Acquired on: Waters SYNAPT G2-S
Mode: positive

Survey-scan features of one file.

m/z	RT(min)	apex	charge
171.149	23.74	3.1e2	-
246.884	23.74	2.8e2	-
219.937	23.74	2.2e2	-
195.885	23.74	1.9e2	-
266.858	23.74	1.7e2	-
454.827	23.74	1.5e2	-
208.910	23.74	1.4e2	-
337.861	23.79	3.5e2	-
194.907	23.79	3.3e2	-
192.937	23.79	2.9e2	-
191.916	23.79	2.7e2	-
304.890	23.79	2.5e2	-
258.892	23.79	2.4e2	-
295.196	23.79	1.8e2	-
399.804	23.87	4.0e2	-
246.860	23.87	3.5e2	-
375.812	23.87	2.9e2	-
229.140	23.87	2.2e2	-
380.822	23.87	1.9e2	-
463.773	23.87	1.9e2	-
165.938	23.87	1.9e2	-
460.805	23.87	1.7e2	-
431.849	23.87	1.5e2	-
429.769	23.93	3.1e2	-
156.077	23.93	2.7e2	-
219.931	23.93	2.4e2	-
412.762	23.93	1.8e2	-
281.051	23.93	1.6e2	-
264.861	24.01	3.5e2	-
241.886	24.01	3.0e2	-
251.903	24.01	3.0e2	-
242.889	24.01	2.3e2	-
345.852	24.07	4.9e2	-
335.867	24.07	4.6e2	-
196.910	24.07	3.1e2	-
336.859	24.07	2.9e2	-
281.861	24.07	2.4e2	-
317.817	24.07	2.3e2	-
402.810	24.14	4.2e2	-
234.864	24.14	4.0e2	-
282.901	24.14	2.9e2	-
409.812	24.14	2.4e2	-
425.827	24.14	2.3e2	-
408.788	24.14	2.2e2	-
469.760	24.14	2.1e2	-
379.790	24.14	1.8e2	-
312.867	24.14	1.6e2	-
424.795	24.14	1.6e2	-
356.912	24.14	1.6e2	-
314.879	24.20	4.1e2	-
369.839	24.20	3.9e2	-
314.849	24.20	2.6e2	-
329.875	24.20	2.4e2	-
244.911	24.20	2.4e2	-
364.859	24.20	1.3e2	-
484.757	24.26	2.6e2	-
225.912	24.26	2.4e2	-
230.956	24.26	2.1e2	-
217.105	24.26	2.0e2	-
259.907	24.26	1.7e2	-
404.784	24.26	1.7e2	-
375.847	24.34	4.3e2	-
367.839	24.34	2.6e2	-
307.082	24.34	2.3e2	-
319.850	24.34	2.1e2	-
475.776	24.34	1.9e2	-
469.785	24.34	1.4e2	-
241.879	24.39	4.4e2	-
194.938	24.39	3.8e2	-
162.941	24.39	3.1e2	-
246.887	24.39	3.0e2	-
346.856	24.39	1.4e2	-
263.870	24.47	3.3e2	-
241.897	24.47	2.9e2	-
234.860	24.47	2.2e2	-
191.916	24.47	1.5e2	-
441.293	24.47	1.5e2	-
200.924	24.53	1.9e2	-
332.845	24.53	1.8e2	-
363.825	24.53	1.5e2	-
317.848	24.61	9.9e2	-
371.831	24.61	2.2e2	-
287.848	24.67	1.5e2	-
112.956	24.72	4.2e2	-
539.748	24.72	1.6e2	-
